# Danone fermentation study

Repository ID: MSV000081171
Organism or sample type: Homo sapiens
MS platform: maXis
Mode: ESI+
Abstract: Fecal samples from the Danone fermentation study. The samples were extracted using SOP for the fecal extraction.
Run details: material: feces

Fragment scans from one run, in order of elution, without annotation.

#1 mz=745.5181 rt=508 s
{"ms2": [[81.0315,941],[99.0810,1284],[117.0920,1127],[175.1325,1284],[185.1175,2363],[186.1251,1510],[214.1345,1020],[215.1403,745],[226.9509,1177],[243.1289,637],[243.1594,1569],[244.1674,902],[273.1901,765],[421.9433,686],[447.2992,765],[503.3171,1118],[505.3335,755],[563.3734,1039],[621.4195,686],[679.4733,1049],[719.4908,981],[737.5108,853],[742.4962,9892],[743.0000,9999],[743.2012,931],[743.4997,6381],[744.0060,2098],[745.5128,9528]]}

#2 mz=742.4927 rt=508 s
{"ms2": [[81.0334,643],[87.0442,457],[115.0760,422],[158.9642,415],[175.1332,395],[185.1133,616],[186.1235,595],[215.1431,512],[226.9526,519],[244.1650,429],[264.9280,395],[302.2054,727],[302.7064,374],[387.2375,346],[389.2488,706],[447.2896,789],[503.3220,540],[505.3352,505],[561.3570,388],[563.3792,748],[640.9000,367],[679.4310,450],[679.4722,374],[737.5184,519],[738.5413,512],[739.5695,533],[740.5248,381],[742.4980,9999]]}

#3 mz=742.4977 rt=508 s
{"ms2": [[87.0423,312],[99.0806,451],[117.0929,480],[175.1313,304],[184.8905,263],[186.1219,685],[214.1388,381],[244.1745,238],[272.1834,304],[273.1853,312],[302.2166,435],[331.2176,267],[363.9188,295],[389.2599,258],[438.2850,328],[445.2801,324],[447.2887,349],[545.3599,242],[679.4622,652],[690.9731,373],[720.5012,390],[737.5110,414],[739.4920,381],[739.5737,267],[740.0194,833],[740.1529,267],[740.5216,669],[742.5004,9999]]}

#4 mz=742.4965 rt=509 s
{"ms2": [[81.0306,293],[87.0412,309],[121.1018,269],[128.9532,199],[200.1232,240],[215.1390,240],[233.1736,399],[272.1801,216],[331.2196,313],[331.2433,236],[505.3291,203],[563.3763,289],[619.3992,232],[649.4101,211],[661.4334,244],[690.9774,244],[719.4974,903],[719.9886,456],[721.0137,346],[737.5018,289],[738.5120,264],[738.5529,203],[739.0176,248],[739.4990,403],[739.5593,272],[740.0229,378],[740.5220,765],[742.4966,9999]]}

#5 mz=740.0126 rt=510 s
{"ms2": [[81.0295,903],[87.0450,2351],[99.0805,852],[157.1193,1601],[175.1281,937],[258.1591,1056],[267.1798,2096],[306.2087,818],[325.2235,1618],[387.2311,1005],[389.2488,1584],[408.6670,868],[409.2748,954],[437.2738,1141],[438.7920,1346],[503.3171,971],[505.3379,852],[563.3854,1056],[690.5162,1090],[719.4951,1976],[719.9897,1329],[720.4875,1822],[735.4795,835],[736.4492,1550],[736.5336,9999],[737.5244,5654],[738.5038,1822],[740.0179,2693]]}

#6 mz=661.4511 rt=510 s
{"ms2": [[147.1186,288],[157.1217,360],[158.9653,387],[179.0345,270],[184.8908,558],[215.1649,270],[226.9503,586],[233.0797,757],[235.1624,540],[258.1603,315],[293.1396,369],[293.1953,360],[307.7205,442],[309.6644,297],[320.8624,351],[355.2240,288],[458.2879,342],[626.4301,315],[633.4247,324],[658.3649,261],[658.4425,504],[658.4828,387],[658.9290,279],[658.9760,414],[659.4601,369],[659.5059,297],[659.9416,387],[661.4504,9999]]}

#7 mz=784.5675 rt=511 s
{"ms2": [[117.0925,7014],[157.1061,2039],[175.1313,4277],[215.1462,3482],[226.9503,2586],[233.1759,2238],[273.1834,3083],[445.2735,3582],[447.3130,2338],[563.3734,3034],[619.3878,2138],[621.4279,1990],[632.0709,2039],[750.5929,2686],[780.5370,2786],[781.4703,3183],[781.5737,4725],[782.0211,2387],[782.5225,2238],[782.5890,3881],[784.5645,9999]]}

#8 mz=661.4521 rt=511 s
{"ms2": [[101.0955,246],[117.0931,230],[158.9608,547],[159.1415,262],[182.8949,222],[184.8892,373],[206.1395,476],[226.9551,278],[233.0707,333],[233.1747,325],[235.1610,238],[252.8750,373],[320.8648,817],[357.1086,349],[375.1809,230],[447.2942,452],[451.3681,246],[524.8298,270],[531.9877,222],[533.3810,317],[624.8494,222],[650.4550,309],[650.9760,294],[658.3064,230],[658.9788,349],[659.4504,571],[659.5240,635],[661.4516,9999]]}

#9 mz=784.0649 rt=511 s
{"ms2": [[99.0776,1340],[117.0908,5180],[175.1334,1539],[184.8896,1340],[215.1428,1902],[243.2109,2010],[260.2328,2409],[313.1938,1467],[332.2216,1069],[389.2497,996],[389.7742,1160],[445.2771,1177],[447.3004,1359],[505.3306,1467],[588.5351,1594],[621.4128,1177],[677.4419,1123],[679.4536,1631],[738.5100,1141],[750.6147,1141],[780.4615,1485],[780.5178,1848],[781.5716,1775],[782.5581,1866],[784.0629,9999]]}

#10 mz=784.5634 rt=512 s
{"ms2": [[117.0896,4706],[157.1198,1447],[186.1231,1979],[255.1540,1723],[260.2361,1887],[273.1902,1447],[302.2029,2016],[328.3194,1484],[329.1875,1685],[331.2175,1319],[448.3002,1356],[476.8394,1338],[487.3181,1539],[505.3408,2638],[563.3818,2289],[588.5402,2822],[621.4142,2052],[679.4547,1832],[737.5050,2016],[750.5888,1594],[751.6047,1557],[775.5480,2419],[778.2067,1264],[780.4561,1796],[781.5624,2016],[782.5323,1539],[782.5976,1704],[784.5686,9999]]}

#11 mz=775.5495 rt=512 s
{"ms2": [[81.0303,1765],[87.0440,3584],[115.0729,2032],[117.0903,9999],[175.1340,4465],[184.8886,2059],[186.1263,3635],[215.1443,8446],[226.9466,1898],[233.1738,2300],[244.1653,3769],[273.1841,2619],[302.2138,3850],[313.1995,2566],[360.2706,1337],[389.2556,4812],[447.2892,6176],[487.3178,1792],[505.3345,3796],[563.3784,2059],[564.3760,1898],[621.4155,2273],[679.4657,1471],[742.4979,4091],[743.0059,2915],[771.5463,1844],[772.5330,1979],[773.5937,2138]]}

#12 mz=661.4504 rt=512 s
{"ms2": [[81.0363,240],[99.0808,265],[111.1170,215],[233.0736,322],[252.8766,348],[284.8061,190],[289.9033,240],[311.2915,310],[320.8727,493],[325.2148,284],[337.1077,411],[359.1675,196],[365.1323,209],[370.8395,284],[371.2392,202],[415.9410,291],[495.3142,196],[524.4899,310],[526.0503,202],[592.8086,291],[640.8823,221],[657.4182,196],[657.5344,202],[658.9688,247],[659.4576,341],[659.5149,670],[659.9454,196],[661.4522,9999]]}

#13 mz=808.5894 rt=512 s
{"ms2": [[101.0923,284],[111.0845,276],[158.9615,474],[163.0034,233],[186.1278,353],[197.1160,241],[226.9496,431],[237.1546,284],[243.1188,310],[247.2234,422],[252.8710,267],[261.0733,241],[326.1415,293],[342.7782,327],[359.7540,293],[463.2520,302],[727.4582,276],[728.4814,388],[736.5277,310],[763.5372,259],[792.5940,345],[795.3210,362],[804.5453,414],[805.5172,405],[805.5612,983],[806.0556,267],[806.5801,1207],[808.5914,9999]]}

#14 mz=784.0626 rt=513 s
{"ms2": [[101.0974,836],[117.0878,2173],[175.1291,558],[186.1256,1344],[215.1463,1194],[226.9478,772],[233.1743,872],[273.1861,2315],[302.2080,1730],[331.2272,786],[389.2528,929],[447.2924,793],[487.3243,565],[503.3146,558],[505.3316,986],[563.3709,886],[588.5287,1151],[621.4155,1465],[679.4578,951],[750.6075,965],[775.5563,958],[776.0529,722],[776.5566,600],[780.4551,801],[780.5344,672],[781.5325,886],[781.5839,1251],[784.0604,9999]]}

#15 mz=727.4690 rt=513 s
{"ms2": [[81.0321,235],[87.0436,716],[117.0896,178],[158.9668,202],[226.9474,186],[229.1446,263],[235.1648,158],[255.1586,218],[258.1585,311],[270.7102,174],[301.2115,150],[337.1022,429],[346.7913,154],[420.8846,182],[487.3185,198],[524.8225,210],[653.4555,154],[675.4384,267],[698.2719,154],[704.4850,210],[704.9868,202],[705.4409,162],[724.0117,206],[724.7576,190],[724.8177,182],[724.9955,1096],[725.4984,1258],[727.4736,9999]]}

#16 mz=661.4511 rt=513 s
{"ms2": [[87.0450,288],[135.0038,296],[157.1182,311],[175.1323,326],[184.8896,395],[185.1126,258],[206.1376,554],[210.1542,205],[226.9507,994],[235.1648,243],[251.0077,250],[252.8756,220],[271.1497,265],[293.1996,205],[319.1956,273],[320.8614,220],[360.9758,205],[456.9326,205],[546.3708,197],[584.3754,228],[603.8097,220],[615.0750,228],[617.2487,205],[640.3998,197],[645.9207,228],[658.9796,349],[659.4684,743],[661.4509,9999]]}

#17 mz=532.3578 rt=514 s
{"ms2": [[81.0292,686],[87.0432,305],[90.9784,338],[117.0911,664],[137.0714,468],[158.9632,457],[186.1189,316],[226.9509,621],[244.1630,370],[252.8743,338],[296.1809,457],[305.8831,534],[331.2326,316],[351.2233,305],[362.9166,338],[396.8873,425],[447.2940,425],[467.2046,381],[467.2979,392],[497.2731,338],[526.8290,338],[529.3727,621],[530.3734,468],[532.3596,9999]]}

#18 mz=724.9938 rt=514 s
{"ms2": [[87.0437,9999],[118.0948,1250],[175.1346,1686],[184.8920,1163],[203.1286,1337],[226.9445,1889],[229.1384,1133],[258.1595,1075],[287.1834,1831],[316.2004,1075],[321.8648,1163],[337.0987,1483],[373.2572,1163],[420.7964,1308],[422.2618,1047],[430.9159,1192],[579.4586,1221],[675.4449,1570],[682.4690,1511],[685.4308,1337],[690.1196,1047],[704.4702,6367],[705.4791,1337],[719.6880,1192],[721.5042,2588],[722.5038,2209],[723.0226,1192],[725.0019,8456]]}

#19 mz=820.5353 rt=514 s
{"ms2": [[90.9771,438],[200.9473,424],[226.9508,716],[337.1132,424],[785.5348,1105],[786.5413,9999],[787.0414,8949],[787.4274,466],[787.5430,4863],[787.9744,403],[788.0587,1119],[817.0309,1063],[817.5594,431]]}

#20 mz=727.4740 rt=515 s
{"ms2": [[81.0294,153],[87.0436,633],[88.0460,103],[145.0882,164],[184.8933,107],[195.1435,149],[200.1190,194],[216.9220,141],[226.9486,100],[229.1397,134],[233.1762,81],[258.1609,136],[287.1903,98],[302.7281,81],[456.8389,114],[524.8337,100],[675.4425,155],[704.4739,258],[704.9698,302],[705.4825,123],[723.7930,84],[724.4519,125],[724.7812,93],[724.8400,96],[724.9967,1312],[725.3652,142],[725.4999,1236],[727.4737,9999]]}

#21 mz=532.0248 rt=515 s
{"ms2": [[90.9781,297],[109.1021,336],[120.9881,386],[142.9468,218],[158.1489,208],[158.9252,277],[158.9587,218],[161.1400,336],[184.8826,554],[226.9531,1335],[244.1708,307],[273.1868,475],[282.2783,316],[286.8639,485],[291.0721,237],[326.2120,336],[341.2697,237],[362.9371,257],[435.4476,247],[438.2847,307],[462.1406,208],[486.8464,267],[517.1407,267],[529.3898,583],[532.0255,9999]]}

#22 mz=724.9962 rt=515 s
{"ms2": [[81.0333,1610],[82.9450,1214],[87.0444,7626],[140.0734,1636],[184.8891,1319],[203.1286,2163],[216.9202,1399],[226.1172,1029],[226.9506,2771],[252.8744,1293],[255.1615,1952],[259.1638,1504],[283.1497,1108],[287.1947,1135],[337.1008,1794],[357.1877,1240],[415.2553,1267],[545.3653,1240],[675.4667,1979],[675.9691,1794],[704.4670,5829],[704.9702,1662],[705.4432,1399],[705.4840,2690],[705.9761,1055],[721.4771,2005],[722.5175,1820],[724.9969,9999]]}

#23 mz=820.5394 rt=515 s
{"ms2": [[90.9791,423],[226.9491,1214],[785.5337,731],[786.0309,933],[786.5427,9999],[786.6990,440],[787.0439,9350],[787.5457,6362],[788.0408,1426],[788.5329,511],[816.5573,598]]}

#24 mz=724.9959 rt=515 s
{"ms2": [[87.0447,7909],[117.0929,1316],[166.1272,829],[175.1338,1045],[184.8918,1532],[200.1200,883],[226.9631,810],[255.1569,810],[287.6844,1045],[313.2012,1423],[319.2098,738],[362.9254,738],[445.2735,774],[515.3182,774],[662.3524,883],[675.9488,1045],[681.9935,865],[685.4346,937],[704.4749,2505],[704.9741,2342],[705.4780,1225],[721.4993,2018],[722.5123,1892],[723.1432,883],[723.4092,1261],[724.9999,9999]]}

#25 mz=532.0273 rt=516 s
{"ms2": [[117.0893,195],[121.0986,234],[125.9803,305],[158.9630,399],[226.9488,1125],[255.1525,211],[290.9801,219],[331.2095,547],[337.1008,531],[346.7908,219],[380.2491,438],[389.2595,320],[417.9969,250],[460.5346,195],[484.8574,211],[525.3571,250],[529.3831,312],[529.7798,305],[530.3342,399],[530.4229,219],[530.4888,227],[532.0248,9999]]}

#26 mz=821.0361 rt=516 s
{"ms2": [[226.9497,961],[346.7894,497],[785.5383,1271],[786.0560,1026],[786.5406,9999],[787.0426,9901],[787.5493,4030],[788.0501,2394],[788.5433,440],[794.1394,472],[817.0653,773],[821.0359,546]]}

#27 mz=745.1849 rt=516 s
{"ms2": [[90.9778,299],[117.0898,511],[157.1202,262],[160.1444,262],[175.1365,255],[226.9506,760],[273.1805,485],[380.2446,280],[467.3138,330],[496.8347,262],[554.3806,324],[563.3828,517],[641.4374,243],[669.3353,299],[679.4647,305],[719.5119,318],[720.9891,311],[737.5038,498],[741.4985,934],[741.6019,367],[741.9921,536],[742.5009,3044],[742.9972,1905],[743.1988,286],[743.5072,965],[743.5551,442],[745.1803,9999]]}

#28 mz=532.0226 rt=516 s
{"ms2": [[90.9749,562],[153.0581,292],[157.1081,396],[171.9901,427],[184.8893,417],[186.1204,354],[226.9226,448],[226.9520,1260],[271.1807,312],[313.2006,385],[337.1063,281],[378.8116,437],[390.2528,375],[402.8707,323],[409.2716,271],[437.7848,281],[496.3193,292],[498.6850,510],[507.6172,323],[525.3604,271],[529.3807,521],[530.3481,594],[532.0217,9999]]}

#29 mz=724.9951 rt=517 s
{"ms2": [[81.0307,1433],[87.0436,3691],[169.0851,1130],[175.1332,1322],[184.8887,1074],[200.1212,1460],[226.9548,2341],[252.8798,1570],[267.1624,1074],[287.1757,1295],[320.8615,1900],[337.1096,1515],[401.2438,1019],[417.2488,1322],[420.8819,992],[473.2640,992],[592.8164,1295],[675.4478,1074],[685.4349,1267],[686.4460,1019],[704.4786,2121],[704.9778,3442],[721.4609,1074],[721.5240,3498],[722.4852,1653],[723.1285,1212],[723.4630,1515],[724.9995,9999]]}

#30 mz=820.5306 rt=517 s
{"ms2": [[226.9515,525],[785.5316,1975],[786.0334,651],[786.5422,9999],[787.0388,6742],[787.5416,2634],[788.0466,732],[788.5527,429],[816.5662,1228],[817.5906,873],[818.6136,496]]}

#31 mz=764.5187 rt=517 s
{"ms2": [[101.0731,1783],[115.0717,1470],[117.0907,3156],[175.1331,1783],[226.9525,2481],[233.1788,2096],[234.1787,1084],[252.8727,1036],[337.1015,1326],[484.3303,1036],[603.4202,1012],[621.4198,964],[705.4838,1012],[727.4758,4240],[727.9731,4482],[728.4795,2627],[744.8596,1806],[745.1876,3662],[745.5337,2337],[745.8498,1060],[746.1850,964],[761.5099,1157],[762.1652,1301],[762.5291,1084],[762.5671,1157],[762.7681,988],[762.8857,1084],[764.5114,9999]]}

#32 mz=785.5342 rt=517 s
{"ms2": [[81.0297,166],[99.0822,205],[115.0767,146],[186.1258,201],[197.1170,148],[226.9547,286],[233.1758,264],[243.1591,162],[244.1650,331],[273.1892,365],[302.2102,241],[337.1048,235],[349.2527,172],[365.1302,375],[389.2549,436],[445.2810,231],[447.2919,404],[505.3428,398],[563.3753,231],[621.4129,213],[737.5031,244],[775.5399,256],[776.0585,217],[781.5714,150],[782.5702,262],[783.0574,487],[783.5602,442],[785.5341,9999]]}

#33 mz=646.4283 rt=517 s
{"ms2": [[99.0813,293],[128.9543,189],[157.1208,742],[184.8907,215],[206.0729,267],[206.2533,228],[226.9537,625],[261.7047,195],[285.8229,221],[337.1028,2088],[338.1126,436],[340.8267,215],[345.2383,286],[365.1469,247],[404.7415,221],[477.3409,208],[563.6653,260],[623.4322,267],[624.4297,299],[643.4459,442],[643.6228,189],[643.9531,774],[644.3760,390],[644.4569,748],[644.5367,358],[644.6371,189],[644.7261,234],[646.4309,9999]]}

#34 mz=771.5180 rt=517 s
{"ms2": [[115.0768,869],[117.0945,937],[175.1300,795],[186.1151,499],[215.1473,815],[226.9518,1489],[233.1728,647],[244.1683,1058],[264.1880,431],[273.1863,1064],[302.2118,1064],[302.7126,600],[337.1051,505],[389.2572,714],[445.2701,755],[447.2996,519],[505.3372,418],[563.3777,627],[621.4177,660],[679.4533,553],[737.5113,606],[745.5196,937],[745.8485,687],[746.1985,505],[748.5181,788],[769.0364,1017],[769.5530,1031],[771.5200,9999]]}

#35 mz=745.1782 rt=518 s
{"ms2": [[87.0454,251],[117.0935,408],[175.1350,235],[186.1217,291],[226.9485,280],[244.1620,280],[247.8249,397],[255.1550,302],[270.9816,324],[380.2469,246],[383.2775,319],[438.2856,402],[467.3119,559],[496.3344,313],[496.8376,285],[525.3587,391],[679.4618,291],[737.5105,374],[741.4794,246],[741.9942,581],[742.4662,330],[742.5052,453],[742.9661,280],[743.0120,425],[743.2144,374],[743.5264,1398],[743.5830,347],[745.1849,9999]]}

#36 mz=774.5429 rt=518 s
{"ms2": [[81.0318,887],[99.0788,707],[117.0920,1717],[175.1307,1277],[186.1229,1315],[206.1465,583],[215.1449,1407],[226.9483,719],[244.1689,1525],[273.1875,1941],[302.2043,1178],[331.7297,564],[389.2514,961],[445.2745,570],[447.2899,663],[505.3335,1066],[561.3617,663],[563.3797,911],[621.4210,1011],[622.4215,576],[679.4615,1005],[748.5189,676],[749.5193,564],[771.4296,1078],[771.5182,9301],[772.0187,9999],[772.5200,4228],[773.0274,1680]]}

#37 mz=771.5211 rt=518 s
{"ms2": [[87.0444,482],[101.0966,340],[117.0904,489],[157.1048,284],[157.1226,272],[158.9643,299],[175.1343,441],[214.1386,381],[215.1470,359],[226.9513,571],[233.1745,272],[244.1643,336],[273.1867,564],[287.1836,284],[291.2130,276],[337.1060,299],[362.9243,314],[445.2750,321],[447.2914,504],[505.3407,295],[621.4189,299],[745.1856,362],[745.5117,724],[746.1845,284],[748.5164,366],[769.0482,762],[769.5443,650],[771.5183,9999]]}

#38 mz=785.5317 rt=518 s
{"ms2": [[117.0906,330],[184.8842,204],[244.1646,173],[262.1405,143],[271.1490,210],[294.9382,154],[302.1978,176],[331.2228,316],[337.1085,408],[360.2465,246],[365.1357,551],[389.2585,375],[447.2877,254],[503.3185,260],[505.3336,268],[563.3720,260],[621.4212,349],[679.4546,294],[737.5172,352],[738.5275,140],[764.8602,148],[776.0469,196],[779.2277,143],[782.8723,148],[783.0544,545],[783.3859,159],[783.5446,425],[785.5322,9999]]}

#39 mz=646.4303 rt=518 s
{"ms2": [[99.0805,236],[157.1198,347],[206.1427,236],[215.1629,305],[226.9532,430],[235.1611,485],[243.9437,277],[252.8725,367],[318.1797,215],[329.1817,222],[330.2253,263],[337.1049,1942],[434.2975,257],[443.3121,222],[521.4056,312],[605.4540,284],[613.8195,250],[622.3621,257],[623.9170,305],[626.7084,270],[639.2812,229],[640.4846,312],[642.9238,243],[643.3582,291],[643.9454,409],[644.0744,298],[644.5255,222],[646.4291,9999]]}

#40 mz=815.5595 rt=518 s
{"ms2": [[181.9208,276],[184.8905,422],[186.1158,244],[226.9538,868],[293.1794,357],[365.1435,252],[389.2472,390],[534.3885,268],[537.3295,244],[540.8875,268],[554.3843,284],[632.4495,316],[661.4619,300],[779.3290,284],[783.8134,422],[785.3792,244],[785.5300,1493],[786.0486,1063],[786.5374,2208],[787.0314,1185],[787.3240,252],[787.5517,479],[795.5476,260],[808.4753,333],[813.0916,584],[813.4705,333],[813.5812,966],[815.5621,9999]]}

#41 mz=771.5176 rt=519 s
{"ms2": [[115.0724,252],[117.0896,218],[158.9617,249],[175.1313,354],[185.1177,181],[186.1261,690],[215.1448,204],[226.9515,487],[243.1581,195],[498.9010,235],[503.3243,331],[564.3862,224],[566.8738,297],[621.4194,252],[719.4911,204],[720.5074,187],[744.8687,207],[745.1765,419],[745.5153,558],[745.8557,204],[746.1837,204],[748.5146,843],[749.0117,507],[749.5103,294],[767.5317,209],[769.0450,897],[769.5422,991],[771.5178,9999]]}

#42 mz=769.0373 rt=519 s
{"ms2": [[90.9775,2856],[99.0798,1904],[184.8851,3982],[226.9520,9999],[233.1646,2944],[258.1659,1948],[417.2317,1904],[430.9087,5410],[505.3367,1991],[561.3604,2251],[566.8821,3203],[634.8906,1861],[719.9879,2077],[727.9009,2467],[737.5095,1991],[744.8489,5585],[745.1883,7963],[745.5132,5585],[746.0079,2641],[748.5175,6147],[749.0143,3679],[749.5143,2815],[750.0209,2510],[764.9960,3420],[765.5103,5239],[766.4838,2641],[767.4948,3117],[769.0439,6493]]}

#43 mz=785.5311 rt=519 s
{"ms2": [[87.0421,351],[117.0919,345],[175.1338,363],[184.8855,437],[214.1349,320],[226.9502,702],[252.8794,302],[271.1560,290],[272.1749,253],[302.2159,253],[320.8667,339],[337.1062,844],[360.7610,271],[365.1360,1324],[366.1427,622],[389.2489,677],[446.2808,253],[466.8062,259],[505.3334,363],[563.3721,302],[619.4037,370],[622.4276,296],[650.7759,259],[721.6954,308],[775.5407,259],[778.6091,283],[783.5392,1115],[785.5340,9999]]}

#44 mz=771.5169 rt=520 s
{"ms2": [[87.0446,205],[115.0735,135],[117.0886,213],[173.1233,144],[203.1243,133],[226.9519,309],[229.1382,197],[244.1637,184],[272.1770,139],[273.1862,295],[337.1023,146],[498.9000,137],[566.8878,176],[603.4099,180],[719.4975,133],[744.8618,229],[745.1826,463],[745.5197,428],[745.8480,148],[746.1799,127],[748.5176,402],[749.0185,574],[749.5253,162],[767.5418,139],[769.0419,791],[769.4823,229],[769.5454,920],[771.5185,9999]]}

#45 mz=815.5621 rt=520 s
{"ms2": [[117.0906,213],[158.9671,153],[185.0558,108],[215.1436,117],[226.8841,132],[226.9503,409],[233.1668,165],[284.8237,123],[291.2204,114],[302.2108,105],[313.2053,132],[331.2120,108],[337.1030,153],[365.1407,114],[621.4045,108],[685.4257,129],[728.4852,165],[748.5284,153],[785.5471,108],[786.5427,348],[787.0587,177],[797.6894,123],[811.5472,261],[812.5670,123],[812.9732,138],[813.0970,697],[813.5714,388],[815.5608,9999]]}

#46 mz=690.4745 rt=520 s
{"ms2": [[75.0327,618],[87.0450,597],[90.9737,597],[124.0696,618],[147.9935,637],[158.9638,1095],[161.0201,717],[216.9297,1434],[224.8858,558],[226.9470,578],[346.7974,597],[365.1328,817],[457.8371,677],[478.7601,717],[488.4316,578],[524.8396,558],[554.3610,578],[556.7346,597],[556.8542,1016],[559.8660,618],[583.9053,757],[684.4977,558],[686.8151,936],[686.9617,996],[687.3243,597],[687.4710,1315],[688.0029,1514],[690.4717,9999]]}

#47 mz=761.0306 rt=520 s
{"ms2": [[87.0426,3359],[185.1186,1406],[200.1233,1120],[200.9517,1250],[226.9549,2005],[233.1728,1146],[258.1616,2318],[325.1963,1198],[337.1045,1953],[338.1069,1849],[419.7530,1146],[430.9143,1198],[556.8611,1250],[679.4562,1640],[727.4781,2318],[728.4738,1328],[733.9842,1302],[734.5007,2318],[745.2059,1354],[745.8528,1094],[756.4728,1276],[756.9952,9765],[757.5022,9999],[757.8760,1146],[758.0093,5444],[758.5201,4660],[759.4106,1094],[759.4907,1276]]}

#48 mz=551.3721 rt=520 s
{"ms2": [[87.0482,672],[128.9599,672],[139.0717,509],[149.1305,855],[176.1359,529],[180.0883,509],[216.0887,509],[227.0271,692],[298.3469,1059],[337.1117,550],[338.0793,570],[340.1194,529],[342.2175,529],[392.3299,509],[437.1926,713],[483.2579,509],[505.2742,509],[522.2887,550],[530.8477,672],[539.0205,631],[545.3826,489],[548.0287,570],[548.3074,631],[548.3570,631],[548.3964,672],[549.4271,631],[549.5898,570],[551.3727,9999]]}

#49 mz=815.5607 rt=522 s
{"ms2": [[99.0785,68],[117.0903,117],[226.9513,57],[313.1965,66],[365.1349,57],[447.2925,72],[562.3560,54],[677.4394,61],[679.4587,54],[786.5370,124],[805.0626,84],[813.0793,591],[813.5806,508],[815.5608,9999]]}

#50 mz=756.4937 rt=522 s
{"ms2": [[87.0451,820],[90.9804,171],[127.8960,146],[128.0527,154],[184.8869,142],[200.1265,272],[203.1311,288],[226.9544,325],[229.1407,142],[258.1718,337],[302.7123,236],[306.6780,166],[337.1019,1754],[338.1047,410],[447.3015,146],[534.3373,179],[544.3560,138],[675.4377,142],[733.4919,1016],[733.9905,832],[734.5043,370],[734.9827,199],[752.8765,146],[754.0216,1019],[754.1803,203],[754.5226,1084],[754.8503,260],[756.4941,9999]]}

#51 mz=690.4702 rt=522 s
{"ms2": [[87.0449,249],[99.0804,180],[101.0918,160],[102.1017,160],[123.0439,145],[157.1211,244],[158.9636,389],[161.0184,190],[192.1004,145],[206.1369,229],[216.9206,145],[226.9536,180],[239.1673,145],[337.1023,205],[422.9567,175],[451.3596,160],[455.2531,160],[475.7621,150],[488.7673,274],[497.2928,145],[687.4427,359],[687.5342,240],[687.9410,205],[688.0024,344],[688.4479,240],[688.5259,269],[688.8831,150],[690.4729,9999]]}
